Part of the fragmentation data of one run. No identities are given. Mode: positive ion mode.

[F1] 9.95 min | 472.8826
158.9662   14 | 200.9509   100 | 226.9438   20 | 227.9599   18 | 230.9323   16 | 265.9698   20 | 268.0502   15 | 268.9340   15 | 268.9633   21 | 291.1739   19 | 296.9413   17 | 305.2116   22 | 313.1094   18 | 337.1812   14 | 405.1589   16 | 408.2694   14 | 470.3022   16 | 471.3461   20.

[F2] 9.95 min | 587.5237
158.9620   35 | 226.9483   43 | 265.9722   32 | 305.2499   39 | 327.2064   40 | 330.1361   36 | 333.9439   32 | 336.9306   33 | 362.9316   67 | 363.9228   39 | 394.3005   32 | 404.9106   100 | 420.3937   32 | 483.4005   33 | 519.4700   32 | 520.2641   37 | 540.9474   43 | 545.4327   32.

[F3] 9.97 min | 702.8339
158.9599   14 | 197.9743   6 | 200.9536   7 | 216.9134   7 | 226.9514   100 | 227.9571   10 | 228.9527   9 | 294.9376   9 | 362.8343   7 | 362.9255   50 | 406.3378   7 | 430.9053   12 | 455.2968   6 | 465.9149   7 | 498.9007   9 | 511.3378   7 | 540.8784   6 | 566.9141   8.

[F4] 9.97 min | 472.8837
123.0430   14 | 133.9803   10 | 135.0074   14 | 153.1264   11 | 175.0327   19 | 200.9522   100 | 221.0836   11 | 226.9547   20 | 265.9529   10 | 268.9472   10 | 278.2032   11 | 287.1166   10 | 318.7908   10 | 336.9265   15 | 435.4281   11 | 454.4267   11 | 460.1166   12 | 471.3342   44.

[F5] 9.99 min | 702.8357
158.9638   9 | 190.1378   4 | 200.9570   4 | 226.9514   100 | 227.9539   9 | 229.9693   4 | 253.1456   4 | 265.9657   4 | 294.9408   12 | 297.1538   5 | 362.9252   22 | 388.8398   5 | 404.9160   4 | 430.9134   11 | 431.0261   5 | 472.9100   5 | 637.4554   4 | 657.4575   4.

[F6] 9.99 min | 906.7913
90.9791   16 | 158.9642   55 | 213.9433   17 | 226.9524   63 | 362.9267   88 | 363.9300   17 | 383.3299   21 | 430.9129   100 | 431.9355   22 | 438.2829   18 | 498.8929   30 | 498.9849   18 | 499.8987   17 | 566.8807   21 | 636.5060   18 | 702.8649   20 | 790.5746   22 | 794.5821   17.

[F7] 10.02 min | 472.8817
107.9640   16 | 129.9872   25 | 135.0037   14 | 161.0712   15 | 200.9517   100 | 202.9879   14 | 226.9477   14 | 229.9544   16 | 265.9701   15 | 308.1021   14 | 336.9283   17 | 379.6879   14 | 405.3329   35 | 406.3333   29 | 434.3008   15 | 448.1501   14 | 470.4294   15 | 471.3412   33.

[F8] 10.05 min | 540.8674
113.0997   23 | 129.9881   13 | 135.0024   13 | 142.1520   13 | 158.9594   14 | 164.9936   12 | 184.8855   15 | 200.8686   14 | 200.9505   100 | 201.9616   12 | 226.9545   13 | 228.0918   17 | 233.1906   14 | 243.9432   14 | 265.9658   14 | 304.9296   11 | 310.9188   14 | 540.8680   12.

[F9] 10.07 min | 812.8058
150.1214   43 | 226.9507   100 | 243.9349   23 | 388.1454   23 | 404.9156   63 | 407.1696   24 | 430.9071   36 | 472.8999   62 | 498.9154   25 | 527.4393   28 | 540.8850   43 | 608.8058   21 | 608.8712   56 | 673.8867   28 | 681.5129   22 | 692.8546   27 | 744.8656   24 | 790.5616   29.

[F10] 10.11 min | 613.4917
106.9687   15 | 202.9920   15 | 226.9839   28 | 253.1353   16 | 288.1924   18 | 336.9824   17 | 361.0331   16 | 362.9757   14 | 368.9534   15 | 400.3983   14 | 409.2119   13 | 430.9859   14 | 524.9104   16 | 529.5124   14 | 595.5929   100 | 597.6149   15 | 611.4677   19 | 611.7137   15.

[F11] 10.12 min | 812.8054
151.1485   25 | 158.9897   47 | 200.1521   28 | 226.9848   100 | 243.9825   28 | 266.0024   40 | 336.9798   37 | 404.9761   36 | 430.9714   26 | 475.4412   33 | 498.9763   38 | 540.9634   56 | 608.9625   57 | 634.9803   26 | 635.4750   26 | 676.9670   34 | 744.9552   25 | 790.6814   25.

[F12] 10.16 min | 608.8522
129.9870   14 | 158.9633   24 | 200.9507   100 | 226.9513   27 | 227.1739   11 | 265.9608   19 | 265.9859   13 | 268.9335   10 | 270.9685   10 | 271.0930   10 | 329.2516   14 | 378.9138   14 | 421.2766   12 | 436.3596   17 | 473.3524   12 | 487.3873   14 | 540.3627   12 | 595.4892   15.

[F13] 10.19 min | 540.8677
115.0767   12 | 132.9892   15 | 135.0095   12 | 139.0420   11 | 158.9583   13 | 161.0906   12 | 200.9499   100 | 226.0797   11 | 226.9480   27 | 228.0019   20 | 252.8708   12 | 310.9297   16 | 411.9651   12 | 434.3735   16 | 463.1906   12 | 471.3342   11 | 473.3541   12 | 480.3204   10.

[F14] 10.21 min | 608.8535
200.9525   69 | 216.9217   15 | 226.9474   37 | 265.9585   28 | 270.9732   16 | 336.9237   100 | 337.0200   13 | 338.9358   12 | 340.1547   11 | 362.9254   17 | 377.3123   11 | 402.9462   11 | 404.9160   44 | 441.8629   13 | 446.8930   11 | 589.0356   12 | 592.0196   12 | 605.4550   13.

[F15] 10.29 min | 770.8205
158.9665   28 | 184.0714   94 | 226.9476   52 | 227.9539   10 | 362.9206   38 | 363.9271   9 | 379.9286   10 | 421.3632   12 | 430.9098   100 | 431.9241   16 | 455.8846   10 | 498.8983   77 | 540.8890   9 | 566.8820   39 | 567.8990   11 | 634.8639   17 | 641.8741   9 | 768.5848   84.

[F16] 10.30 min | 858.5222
158.9614   28 | 201.0907   22 | 226.9482   100 | 228.9509   20 | 243.9321   25 | 265.9558   34 | 294.9367   44 | 336.9273   23 | 362.9237   20 | 435.3507   21 | 446.8960   24 | 447.9029   28 | 515.8776   32 | 516.8895   21 | 790.5699   43 | 791.5727   51 | 792.5593   24 | 856.5844   22.

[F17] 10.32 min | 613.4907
158.9729   12 | 161.0498   10 | 190.9249   11 | 202.0433   12 | 215.1108   12 | 217.1207   13 | 226.9467   16 | 265.1411   9 | 272.9460   9 | 301.9305   10 | 339.0099   11 | 339.1967   10 | 431.3456   10 | 595.5010   100 | 596.5108   16 | 596.6367   9 | 597.5063   16 | 601.0302   10.

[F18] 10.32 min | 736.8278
158.9639   27 | 200.9573   13 | 226.9482   100 | 228.9489   13 | 266.9525   13 | 294.9326   16 | 362.9232   18 | 419.3484   14 | 430.9143   32 | 431.9037   12 | 462.8682   17 | 465.2218   13 | 532.9034   13 | 549.4402   12 | 597.4203   15 | 600.8546   18 | 603.5162   13 | 634.9062   13.

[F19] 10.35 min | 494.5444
158.9646   100 | 177.1272   65 | 187.0383   58 | 195.1732   66 | 200.9427   59 | 205.1938   55 | 214.1615   55 | 226.9469   97 | 227.9605   55 | 242.2832   67 | 251.1229   66 | 261.8346   58 | 292.0107   60 | 352.8848   58 | 359.8765   67 | 365.2348   54 | 492.4178   62 | 492.5812   52.

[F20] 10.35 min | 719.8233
158.9655   25 | 216.9188   13 | 226.9520   100 | 243.9392   26 | 265.9599   13 | 282.9608   13 | 310.9212   16 | 324.2225   13 | 378.9175   15 | 379.9250   12 | 394.8827   12 | 401.9431   13 | 444.2439   16 | 530.8868   16 | 545.4852   12 | 579.4987   13 | 583.4243   15 | 631.1193   12.

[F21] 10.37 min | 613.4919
90.9775   29 | 109.1025   33 | 159.1200   31 | 200.9519   54 | 247.1002   31 | 270.9780   34 | 283.2533   30 | 336.9131   29 | 456.3703   28 | 494.2365   32 | 521.3439   28 | 526.1672   27 | 576.8690   38 | 595.5095   100 | 596.5118   95 | 596.9980   33 | 611.3651   31 | 611.9066   28.

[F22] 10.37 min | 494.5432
90.9813   68 | 105.0744   57 | 167.1107   44 | 185.8868   60 | 218.9330   90 | 226.9485   90 | 234.0898   54 | 237.1140   57 | 251.2028   61 | 253.1021   61 | 256.2591   60 | 291.1385   100 | 302.2101   69 | 317.1460   74 | 337.2638   58 | 370.1055   62 | 479.2993   75 | 490.2361   76.

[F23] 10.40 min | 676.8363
158.9601   17 | 200.9505   32 | 226.9527   58 | 254.9539   19 | 268.9514   15 | 336.9258   100 | 362.9243   16 | 400.8896   16 | 401.9328   19 | 404.9148   65 | 430.9425   17 | 469.9259   14 | 472.9060   40 | 498.9007   20 | 539.9550   14 | 606.5164   15 | 650.8437   14 | 674.5519   14.

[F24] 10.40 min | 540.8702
128.9472   7 | 129.9912   8 | 135.0040   13 | 156.1736   12 | 158.9654   16 | 160.9651   11 | 184.8838   11 | 200.9520   100 | 201.9603   12 | 226.9544   12 | 269.0656   8 | 300.0612   10 | 302.2163   10 | 371.2350   8 | 377.1598   8 | 441.3132   7 | 465.2423   8 | 539.3539   10.

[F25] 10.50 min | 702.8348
158.9635   18 | 226.9509   100 | 227.9568   7 | 228.9526   8 | 292.9834   4 | 294.9401   18 | 329.1642   4 | 331.1712   5 | 362.9228   31 | 430.9129   14 | 431.9134   5 | 447.9082   5 | 565.4458   4 | 593.2269   4 | 617.5030   4 | 700.3180   5 | 700.4877   4.

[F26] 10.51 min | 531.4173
129.9861   25 | 132.9892   24 | 158.9621   44 | 179.0682   23 | 192.9272   21 | 193.0295   21 | 200.9515   21 | 226.9478   100 | 227.9570   23 | 258.9085   24 | 263.1173   24 | 321.1830   29 | 327.2281   23 | 395.3051   22 | 456.2781   23 | 462.4373   23 | 482.3685   31 | 529.4330   26.

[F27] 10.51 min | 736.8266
158.9642   44 | 195.1033   17 | 200.9489   28 | 226.9487   100 | 278.1400   16 | 330.2411   16 | 336.9255   16 | 354.8869   16 | 362.9247   28 | 365.2415   18 | 396.8915   31 | 430.9133   26 | 499.9058   17 | 531.8903   15 | 532.4610   22 | 567.8951   19 | 570.8536   16 | 667.3945   18.

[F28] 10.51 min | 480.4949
129.9884   68 | 206.1095   75 | 216.9162   57 | 228.2335   100 | 242.2796   74 | 256.2653   61 | 270.3130   70 | 307.2212   77 | 336.2683   84 | 341.2977   65 | 341.3712   58 | 344.9732   46 | 345.1580   74 | 360.9638   70 | 368.1417   72 | 398.0559   80 | 475.2007   59 | 477.3419   52.

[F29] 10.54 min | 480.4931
138.1168   46 | 158.9639   52 | 162.9426   64 | 184.8914   43 | 217.1158   43 | 226.9428   33 | 228.2312   40 | 243.2815   34 | 251.1258   33 | 256.2701   100 | 257.2718   37 | 293.1405   36 | 340.3502   44 | 344.2347   43 | 393.0020   35 | 399.2047   39 | 424.8374   48 | 434.2871   34.

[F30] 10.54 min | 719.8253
184.0778   17 | 226.9504   100 | 242.9236   30 | 243.9461   22 | 265.9628   19 | 275.2668   15 | 302.9944   16 | 311.1689   16 | 336.9259   16 | 362.9243   20 | 379.9237   23 | 382.9863   16 | 411.1866   18 | 430.9059   25 | 437.1910   16 | 472.9272   17 | 498.9050   18 | 515.8935   16.

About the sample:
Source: Acropora yongei
MS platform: maXis
Sample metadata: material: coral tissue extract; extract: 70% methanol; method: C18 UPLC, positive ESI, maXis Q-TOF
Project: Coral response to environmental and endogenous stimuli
